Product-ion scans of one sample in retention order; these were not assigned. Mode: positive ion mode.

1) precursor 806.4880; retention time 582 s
185.1360 33
221.1516 33
225.0791 30
232.1482 32
285.2427 26
292.2372 28
331.1847 53
334.1593 25
337.1445 40
350.9456 26
362.9245 39
396.3353 26
485.3572 28
497.3103 79
498.3143 32
511.2609 31
531.1179 26
539.3107 26
549.2646 44
561.4575 49
722.4791 25
759.4931 25
761.0072 27
791.4931 27
803.4152 26
803.5664 100
803.6666 25
804.5741 47

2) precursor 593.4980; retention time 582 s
101.8830 7
109.1015 16
123.1245 9
140.0712 8
173.0786 8
189.1711 7
200.9471 6
225.0314 7
263.2371 9
310.3274 7
313.2756 100
314.2781 17
318.2065 8
337.2728 49
337.3491 7
338.2783 31
339.2833 6
450.2497 8
478.2564 10
493.1376 7
519.3360 8
547.2637 8
554.3939 8
575.4998 20
576.5041 17
590.3696 7
590.5100 11
591.5264 10

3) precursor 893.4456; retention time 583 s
270.9872 53
271.9940 23
313.2740 16
343.0986 18
345.0546 19
387.0348 16
401.0536 21
471.1275 16
583.2528 64
584.2598 35
585.1827 16
585.2578 17
619.2188 19
655.2697 30
756.3611 26
766.3878 21
770.3695 16
783.3857 18
795.3892 18
796.3934 16
809.3978 21
875.4582 29
876.4573 25
877.4539 18
878.4542 20
889.4924 20
890.4956 18
891.4514 100

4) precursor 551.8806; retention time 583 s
133.0996 37
188.1089 43
210.1132 34
249.2575 34
254.1435 35
264.2704 62
333.2025 35
336.2564 70
363.6743 45
403.3040 45
417.2435 39
448.4097 36
455.7490 32
474.8023 37
482.2838 40
501.8427 33
532.5157 50
541.4027 35
543.3834 65
543.8785 100
544.3840 78
544.8911 34
547.9047 50
550.3458 32

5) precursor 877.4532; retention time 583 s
149.9157 18
174.1083 20
181.1239 17
226.9509 16
296.2019 20
298.9647 17
313.2691 29
388.8483 20
389.2878 20
405.1280 16
436.3583 17
453.1745 17
471.1034 45
474.1176 17
580.2408 18
583.2507 100
584.2489 23
612.4681 18
621.2253 32
630.4797 19
697.1621 18
733.4491 17
805.5064 22
827.0208 18
840.4694 19
859.7393 17
874.5970 18
875.4385 20

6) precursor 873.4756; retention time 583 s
226.9509 36
299.1985 33
313.2715 35
314.2713 33
331.2479 28
353.2640 29
373.2347 29
494.5643 29
533.2615 39
559.3993 32
578.2393 29
583.2571 67
609.4452 30
611.4619 90
612.4644 93
621.2358 31
627.4614 100
628.4620 55
645.4700 61
646.4725 39
807.5172 30
835.4564 42
837.4775 82
838.4744 85
839.4869 32
853.4722 56
854.4796 51
871.4820 70

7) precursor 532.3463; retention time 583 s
155.1765 26
177.1086 31
254.2895 29
255.1691 28
271.1595 36
276.1556 30
283.0720 39
283.3231 30
317.2304 26
317.2729 31
349.1876 35
385.2043 31
395.2180 31
395.7271 29
436.2752 28
451.7780 31
481.2619 26
501.3570 26
515.9260 28
521.3691 89
529.3179 62
529.3940 52
529.4304 29
529.8759 27
530.3244 36
530.3868 100
530.4249 30
530.8413 66

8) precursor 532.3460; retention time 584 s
133.0836 48
177.1086 28
188.1005 30
231.1723 28
245.1283 28
253.2909 28
254.1465 37
264.8214 31
277.1581 32
320.1745 29
325.7665 35
336.2562 54
359.2688 29
359.2926 41
363.1620 43
367.2835 33
395.2186 53
425.3155 31
477.3323 31
488.8287 46
521.3635 45
521.8716 42
522.3171 39
529.3055 47
529.4013 29
529.8807 100
530.3000 34
530.3833 75

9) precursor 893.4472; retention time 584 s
107.0925 18
226.9477 16
242.9982 24
270.9863 43
329.0292 18
387.0374 23
457.1192 19
459.0500 16
473.0663 18
515.1284 17
583.2517 100
584.2540 33
585.2640 16
637.2288 19
655.2679 53
669.2839 21
683.2993 17
711.3364 27
751.3682 24
755.3586 25
765.3799 27
766.3748 43
767.3940 17
795.3839 21
807.4099 16
875.4589 51
877.4562 18
891.4335 18

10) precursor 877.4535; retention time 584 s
153.0597 12
218.1068 11
265.9655 15
271.2773 12
293.1654 11
301.2059 10
319.1892 13
372.2224 12
376.9910 11
417.2546 11
455.3035 12
459.0718 12
461.2314 11
471.1032 31
472.1035 16
548.3979 14
561.4304 12
583.2518 100
584.2553 18
593.2812 13
612.4656 11
613.4703 15
621.2334 31
629.4623 18
631.4872 13
745.9589 12
839.4826 20
873.4915 14

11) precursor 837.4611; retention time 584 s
158.9639 8
169.0525 9
175.1151 11
202.9878 8
226.9505 17
232.1443 8
294.9339 9
299.2064 9
313.2727 8
337.2346 8
353.2637 17
373.2322 28
373.3172 10
463.3488 8
466.5318 8
497.3419 10
563.4935 8
566.8803 10
579.2710 10
588.4933 8
600.2654 9
606.4719 9
611.4647 100
612.4667 56
613.4753 17
769.9824 8
771.4595 16
835.5825 10

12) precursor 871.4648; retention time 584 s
314.2795 13
315.1927 15
353.2666 15
373.2356 18
390.2302 13
455.3113 13
507.3619 14
583.2493 22
583.2924 19
593.2746 18
597.2421 19
611.4587 100
612.4670 51
613.4738 19
627.4576 36
628.4599 59
629.4764 21
645.4626 22
646.4700 13
715.3610 15
739.4957 15
837.4761 72
838.4838 41
839.4845 18
853.4774 54
854.4857 17
855.4780 17
871.4774 38

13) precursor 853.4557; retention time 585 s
212.9749 12
226.9541 16
249.0014 15
276.2248 15
293.2096 15
299.2008 18
313.2747 33
315.1954 16
341.0638 14
353.2607 16
368.2450 18
373.2344 25
505.3515 17
579.2726 13
605.4772 13
606.4751 14
609.4580 13
611.4626 95
612.4626 23
613.4677 14
627.4553 47
653.3821 13
835.4545 23
837.4792 100
838.4825 49
839.4840 25
851.4529 17
851.6055 20

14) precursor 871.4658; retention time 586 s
230.9928 12
248.9991 8
265.9621 8
313.2758 13
314.2745 8
315.1906 8
333.2041 7
353.2697 11
373.2301 12
389.2339 11
577.2231 8
583.2518 25
609.4470 7
611.4633 100
612.4670 23
613.4678 15
627.4590 26
628.4623 19
645.4698 22
653.4672 9
755.4080 9
837.4742 66
838.4796 22
839.4823 9
853.4804 19
854.4768 19
855.4780 8
869.4579 8

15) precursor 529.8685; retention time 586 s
133.0851 49
166.0855 25
177.1110 26
210.1244 47
232.1259 25
240.2127 28
243.9552 35
254.1400 29
276.1583 34
298.1667 24
309.1915 27
311.1888 26
336.2523 49
375.2009 34
380.7962 31
395.2195 42
395.2847 25
395.7522 37
486.9036 28
488.1908 31
508.6797 24
515.7581 34
521.3631 100
521.8649 67
522.3693 90
527.3943 29
528.2808 26

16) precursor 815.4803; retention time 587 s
151.1115 6
159.1183 8
161.1334 6
173.1303 7
190.9957 8
239.2354 15
241.1945 7
257.2505 8
259.2051 49
260.2103 14
261.2097 7
313.2730 57
314.2794 10
333.2412 31
334.2397 9
349.2429 7
467.2177 7
485.2130 8
539.2867 17
541.2686 6
559.2560 21
571.4699 14
589.4821 100
590.4809 33
591.4883 16
812.5536 6
813.4835 17
813.6592 8

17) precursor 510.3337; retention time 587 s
133.0613 17
144.0759 23
166.0881 19
177.1073 30
188.1064 21
199.1116 17
199.1734 22
254.1432 20
264.1967 20
306.9008 18
373.7190 19
388.1497 19
414.2929 19
419.2237 17
429.3087 17
441.7563 20
471.7978 30
499.3529 37
499.8459 36
500.3523 19
507.2951 39
507.3353 35
507.4376 18
507.8663 32
508.3333 40
508.3747 32
508.5797 100
508.8009 20

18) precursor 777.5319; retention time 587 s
95.0895 30
142.9414 33
145.0519 62
149.1273 26
161.1360 28
279.2319 26
312.2872 27
313.2719 65
314.2755 63
413.2933 28
451.2193 27
469.2903 27
497.3085 100
498.3178 40
510.3279 28
521.3058 77
521.3534 31
522.3127 67
525.1991 31
561.9640 26
602.5267 29
605.4284 28
625.4070 28
653.3946 33
736.0475 28
764.5812 32
774.4908 27
775.6566 28

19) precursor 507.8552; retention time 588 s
62.9912 25
127.1545 30
133.0839 34
189.1086 24
209.7871 23
242.2956 23
254.1402 26
314.7543 32
342.1938 24
353.2999 23
371.3323 27
373.2128 47
373.7246 37
374.2094 24
381.7830 23
402.8081 26
405.3958 23
419.2726 23
421.2377 23
437.2359 27
446.3260 24
496.8848 27
499.3558 100
499.8545 64
500.2921 23
500.3510 38
505.2484 24
505.3324 68

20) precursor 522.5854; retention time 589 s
133.0865 38
177.0495 43
184.8889 32
185.8858 46
245.1094 32
264.2743 32
270.3127 100
283.1954 31
292.1611 45
311.2940 35
331.2191 75
332.2293 46
366.3420 49
388.8555 33
405.9005 32
411.1893 76
485.8022 46
503.3052 41
519.1704 34
519.2384 31
519.2883 34
519.3200 34
519.4135 39
520.4450 32
520.5786 65
520.6675 39
520.8309 46

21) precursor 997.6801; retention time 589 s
111.0820 50
117.0869 50
140.0753 89
185.1622 50
200.9518 60
209.1104 52
224.9796 60
226.9581 50
232.9451 66
283.2690 68
309.1740 54
339.1992 51
374.2477 50
455.2642 49
466.5144 52
498.8956 51
629.4621 50
657.2778 55
690.3956 50
756.3785 51
817.2986 51
836.3718 51
879.3738 52
883.5264 63
950.5789 61
993.7754 62
994.7250 100
995.6448 83

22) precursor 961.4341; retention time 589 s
148.9253 11
181.9680 10
207.9440 10
220.9476 13
226.9495 10
232.9450 26
274.9578 10
292.9675 17
311.2905 15
345.0264 53
385.0150 16
551.1404 9
583.2545 14
584.3005 10
601.2598 11
637.2188 16
672.5245 9
681.3428 16
767.3892 13
806.4179 10
875.4394 14
893.4625 19
894.4583 11
915.4455 66
916.4540 43
917.4452 10
959.5727 100
961.4411 18

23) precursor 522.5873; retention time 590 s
120.9696 41
133.0894 56
134.0909 59
151.0400 40
174.0786 40
177.0601 54
235.0960 53
270.3122 73
271.3154 45
288.9249 42
320.8640 56
332.2204 49
411.1877 47
412.7419 42
439.1658 43
455.2923 47
473.1756 46
482.3119 42
488.3328 90
488.4660 51
488.8279 100
489.8344 42
490.8081 45
519.3470 77
519.8287 55
520.4387 52
520.5800 77
520.8246 47

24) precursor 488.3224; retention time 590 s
107.0859 40
143.0670 39
171.1354 45
213.0291 47
217.1139 43
232.1271 100
254.1454 71
319.1238 48
351.2037 58
351.7049 53
355.1295 38
377.2546 46
380.2864 41
428.2236 44
450.1954 44
462.2469 43
467.3769 43
470.7896 46
471.3294 41
477.3432 84
477.8612 38
484.2101 42
485.2750 76
485.7977 91
486.1558 41
486.3385 39
486.4980 41
486.7877 51

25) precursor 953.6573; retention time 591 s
158.9707 57
209.0493 43
223.1889 42
226.9493 100
311.2930 67
313.2759 52
345.0173 45
351.0770 41
388.8502 41
441.2697 54
455.3008 71
496.1603 45
528.1878 49
562.1600 42
724.5069 44
745.3961 45
753.3477 46
765.4532 51
816.1415 42
873.0811 45
875.4518 53
877.0537 48
877.7020 43
895.4202 53
906.6597 52
911.3880 49
949.6312 57
949.7319 60

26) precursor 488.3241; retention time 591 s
144.0742 1
153.1646 1
166.1025 1
188.1026 1
210.1192 3
216.9210 2
221.1394 1
253.2856 1
254.1414 3
265.9617 1
329.1834 1
351.1981 3
352.2034 1
358.7825 1
421.2360 1
451.7747 1
477.3402 5
477.8429 3
478.3457 2
485.2978 2
485.3581 2
485.7899 1
486.2800 1
486.3544 2
486.4158 1
488.3315 100

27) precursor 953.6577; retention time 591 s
148.9248 81
193.1287 56
201.1905 56
232.1156 67
273.9199 56
309.2807 63
386.3700 56
411.0532 73
466.5312 60
471.1341 74
473.1227 66
480.5386 57
522.5458 59
583.2485 59
603.5319 73
622.2381 60
646.8190 59
703.5702 63
710.9990 60
737.5392 61
771.3804 59
796.5083 66
878.4747 74
949.6327 57
949.7202 63
950.7245 57
951.4311 60
951.8316 100

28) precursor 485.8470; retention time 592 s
133.0858 15
166.0846 13
172.1203 16
188.1019 17
210.1183 18
231.0831 14
232.1400 18
255.1546 14
265.9638 28
298.1620 13
308.1866 20
317.9904 16
351.2013 29
351.2515 14
351.7112 13
399.2519 17
416.2812 15
425.3621 15
441.3608 15
469.3264 14
476.7822 17
477.3430 69
477.8431 100
477.9645 16
481.2629 20
483.3010 27
483.3702 17
485.8511 25

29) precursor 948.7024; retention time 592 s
99.1176 25
117.0863 20
131.0828 19
141.1644 22
177.1125 29
200.9451 17
270.9938 18
317.2104 18
339.1900 19
347.2397 21
359.1481 19
406.0306 18
517.3333 18
583.2473 35
621.2151 18
633.5497 18
669.4751 18
774.3174 18
815.4865 21
857.3198 20
864.5080 21
877.4675 97
878.4689 41
879.4780 56
893.4686 18
945.4637 60
946.4774 46
948.7130 100

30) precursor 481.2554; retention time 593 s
175.1457 8
199.1696 8
201.0468 9
237.2207 8
251.1221 7
305.0757 8
305.2391 8
341.2049 7
343.8007 7
351.2108 8
389.2618 7
397.1560 8
437.3475 8
441.3092 7
465.2755 7
479.2393 6
479.2950 10
479.3564 11
481.2609 100

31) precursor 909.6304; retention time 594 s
179.1175 78
201.0242 57
226.9513 88
232.2067 56
243.9447 61
329.0298 69
366.1576 64
371.1004 58
387.9166 70
415.0080 78
430.0902 57
468.3145 62
474.2792 57
494.0127 58
523.5953 66
560.8864 60
599.2287 61
634.8797 100
702.8622 88
767.4077 77
770.8638 60
838.8381 57
866.4732 60
877.4652 66
893.0573 57
905.6820 62
907.5261 58
907.7106 81

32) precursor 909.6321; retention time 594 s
198.9424 32
201.9959 32
213.1684 42
219.1324 32
226.9509 100
313.2765 44
347.0808 34
376.9762 35
455.2836 34
498.8980 35
586.5423 34
634.8732 42
702.8774 32
742.7256 35
755.4675 33
771.4811 41
777.5407 51
846.8442 36
847.3885 34
890.6990 34
905.5683 33
905.6841 48
906.7084 51
906.8423 44
907.4174 48
907.5341 56
907.5780 36
907.6960 46

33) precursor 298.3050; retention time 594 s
123.1146 51
179.1476 65
184.8882 100
213.9127 68
228.0930 52
232.9836 58
252.8719 58
255.1359 68
279.1376 51
282.2476 51
296.1489 68

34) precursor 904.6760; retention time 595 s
84.0928 27
148.9372 31
173.0117 34
217.1636 27
226.9518 100
242.0778 37
275.2159 31
281.0589 28
294.9287 53
301.0893 27
313.0997 30
313.2668 30
341.3521 28
356.2926 30
367.1559 30
374.9972 28
409.1240 28
473.1147 36
523.6022 28
566.8679 29
610.4343 32
615.4585 28
667.7938 30
770.8485 42
771.5065 34
827.7315 40
841.5319 35
901.4668 37

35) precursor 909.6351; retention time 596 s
158.9602 2
185.0230 2
226.9524 2
240.2512 2
300.2915 1
301.2058 1
313.2790 2
350.9640 2
362.9280 2
430.9154 4
522.5804 2
566.8923 2
634.8672 2
702.8686 2
702.9520 2
725.4260 1
770.8564 2
844.4987 2
863.3777 2
877.0922 1
888.6572 1
905.5548 2
905.6943 4
906.4197 2
906.7071 3
907.4147 2
907.6982 4
909.6471 100

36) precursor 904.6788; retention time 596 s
91.0545 55
125.1291 100
132.9892 67
133.0879 51
170.9969 58
195.1465 72
216.0328 48
218.9787 51
273.9557 51
292.8703 58
294.9543 77
313.2689 77
327.1696 49
335.1710 50
430.2750 55
431.9315 55
465.2574 49
517.4775 56
549.4986 58
619.5009 76
624.2986 65
657.5183 56
827.3343 50
862.5754 52
863.3557 52
869.6954 72
901.5638 61
902.6235 51

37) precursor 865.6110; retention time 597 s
212.9816 3
313.2729 5
343.0325 3
353.2672 4
364.1716 3
379.3268 3
389.2297 3
469.2130 3
497.4438 3
510.5977 3
571.4647 3
587.4564 3
611.4713 5
627.4639 9
641.4345 3
641.5074 3
660.8068 3
752.4814 3
755.3928 4
795.4286 3
815.4977 4
836.6007 3
837.4775 12
853.4858 7
861.5309 4
862.5566 3
863.4901 5
865.6236 100

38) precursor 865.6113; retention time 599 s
163.1080 1
226.9472 1
265.1656 2
291.2005 1
313.2731 1
333.1302 1
349.2437 1
405.1200 1
445.3099 1
522.6015 1
557.2247 1
611.4685 2
627.4611 1
643.4517 1
685.5369 1
720.4606 1
773.4187 1
793.5822 1
795.4313 1
837.4732 4
845.6600 1
851.4482 2
853.4659 2
861.6738 3
862.6564 3
863.4922 2
863.6604 1
865.6214 100

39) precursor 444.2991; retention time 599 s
144.1057 9
238.8959 5
275.1157 5
309.0980 7
311.2928 5
341.3250 5
399.2389 5
399.2707 5
433.8101 5
434.3282 5
437.2314 5
441.2585 7
441.3009 14
442.2659 18
442.2998 6
442.6772 8
442.7776 6
444.3036 100

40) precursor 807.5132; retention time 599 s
184.0282 14
200.0628 10
226.9506 12
301.0905 12
373.1069 16
377.2665 11
385.1817 12
415.1517 10
457.1996 11
467.3790 11
471.2106 16
497.3102 39
498.3286 12
513.2739 9
536.4062 10
539.3132 13
569.3285 25
570.3315 11
639.4131 13
642.4277 12
681.4122 13
789.5109 17
790.4954 12
791.5194 12
803.5645 11
804.5687 18
805.5080 13
807.5239 100

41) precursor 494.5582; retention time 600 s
226.9510 8
228.0377 4
242.2468 5
243.1085 5
270.2776 5
270.3022 7
295.1860 5
295.2578 5
310.8386 4
356.9182 5
362.9255 14
399.7873 4
411.1662 5
417.7911 4
424.1386 6
424.9175 5
435.3194 5
436.2538 5
453.2141 4
453.7840 6
460.8124 4
463.2843 4
491.9564 5
492.2419 5
492.2962 7
492.5504 7
492.5876 5
494.5640 100

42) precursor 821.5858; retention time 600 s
200.9613 6
263.2347 5
313.2725 12
314.2750 6
362.9423 6
401.2366 5
406.9677 6
474.2381 6
486.8991 5
515.9114 5
521.4257 5
549.6838 5
587.8892 5
591.4849 6
639.4704 5
650.5157 5
731.3467 5
755.4602 6
756.5468 5
785.5381 5
804.4930 6
810.5254 6
817.5070 7
817.8088 5
818.5289 9
819.4938 5
819.5586 9
821.5919 100

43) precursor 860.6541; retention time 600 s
177.1173 18
226.9491 25
244.9733 17
281.1708 18
313.2706 17
324.9558 20
377.2486 18
391.2567 17
419.1872 17
419.8310 17
427.2502 17
430.3400 18
430.9139 20
439.2718 17
441.0290 18
441.2881 17
469.2903 25
507.3746 18
522.6020 19
551.2850 17
583.2528 22
609.4435 17
628.5347 21
715.3798 17
756.6099 17
838.5145 16
846.6430 16
860.6552 100

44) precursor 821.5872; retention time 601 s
165.1646 1
206.1469 1
226.9532 3
231.0396 2
259.2021 1
298.9129 1
314.2797 1
336.9203 1
382.8409 2
516.0915 1
539.2832 1
542.2961 1
547.1299 1
594.3362 1
662.9141 1
673.2761 1
703.5085 1
712.4656 1
751.4760 1
752.4962 1
763.6434 1
816.6360 1
817.4972 1
817.6379 1
818.6429 3
819.5372 2
819.6107 1
821.5959 100

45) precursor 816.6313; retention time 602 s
66.9414 18
99.1131 16
117.0943 17
136.1273 17
151.1490 15
156.1129 17
159.0850 22
167.1495 19
177.1250 20
259.2035 15
267.0733 17
313.2791 23
314.2760 29
325.2209 18
350.2363 16
375.2529 15
540.2949 15
552.5181 15
559.2446 22
589.4806 45
591.4982 15
595.4377 15
611.4679 16
732.4222 17
813.4857 20
814.4780 23
815.0620 20
816.6400 100

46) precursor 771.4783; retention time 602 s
97.1031 10
111.1123 9
131.0639 10
133.1058 12
149.0989 11
158.9646 14
165.1594 10
221.1471 10
225.2250 10
226.9510 26
269.1778 10
291.1964 9
296.9452 9
309.2127 9
313.2748 23
430.9218 16
446.3422 10
508.4198 9
514.2942 10
521.2205 9
594.5068 20
665.3854 10
684.0306 9
701.3888 13
745.8362 9
755.5775 10
769.4531 10
771.4861 100

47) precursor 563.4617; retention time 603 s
95.0838 14
99.0852 11
107.0911 11
109.0986 15
121.1063 13
135.0822 15
175.1469 11
211.2051 12
226.9501 18
243.2114 20
261.2187 34
262.2243 11
279.1551 11
285.2409 88
286.2461 22
288.9120 10
289.9274 11
335.2567 100
336.2628 46
362.9201 18
456.2267 11
471.4282 10
496.3285 12
545.4526 57
546.4565 58
561.3244 14
561.3946 26
563.4646 69

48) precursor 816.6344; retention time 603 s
117.0703 18
133.0891 21
149.1302 16
175.1522 16
203.1494 17
213.1636 15
239.1531 17
239.2313 15
244.9724 17
260.2086 15
299.0739 19
305.1775 18
313.2684 21
314.2758 21
333.2390 27
334.2371 15
357.0635 17
410.4655 17
438.4491 17
459.2873 16
583.8803 20
589.4771 23
760.7855 16
799.5931 21
812.6649 16
813.6528 22
814.4497 16
816.6402 100

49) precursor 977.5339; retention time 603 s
126.8636 9
231.0784 7
265.9572 7
294.9491 6
311.2734 8
362.9249 9
363.9271 7
393.3122 7
406.1439 8
457.8472 7
461.1140 7
564.5107 7
602.4526 7
631.3284 17
632.3481 7
633.2647 6
681.3533 7
725.3411 7
807.6136 8
843.4606 7
906.8129 7
909.4390 7
909.5510 100
910.5541 76
911.4801 7
911.5573 26
931.5358 10
973.5904 9

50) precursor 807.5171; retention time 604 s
185.0411 3
313.2712 2
315.1062 2
371.1697 2
443.1882 2
497.3076 13
498.3110 2
533.2699 2
569.3285 3
570.3345 2
611.3753 2
625.3884 2
641.4144 2
679.4379 4
680.4401 2
681.4133 9
682.4157 3
719.4654 2
721.4446 12
722.4488 7
761.4795 7
762.4736 5
789.5153 2
790.5071 2
803.5532 2
804.5629 3
805.5590 2
807.5201 100

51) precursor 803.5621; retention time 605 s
185.0441 24
201.0501 14
221.2287 20
313.2760 29
314.2799 19
315.1008 21
371.1732 14
385.2442 14
410.4650 14
485.2357 18
497.3037 100
547.3168 14
551.2755 19
569.3264 20
583.3402 16
589.4747 21
597.3657 29
639.4117 19
679.4399 22
680.4424 23
681.4149 100
682.4210 20
721.4462 99
722.4472 35
761.4791 67
762.4821 51
789.5057 31
803.5579 68

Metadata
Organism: Cyanobacteria
MS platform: maXis
Preparation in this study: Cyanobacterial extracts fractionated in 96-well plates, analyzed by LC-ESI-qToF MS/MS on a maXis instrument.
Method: LC-ESI-qToF MS/MS, maXis
Dataset: Cyanobacteria
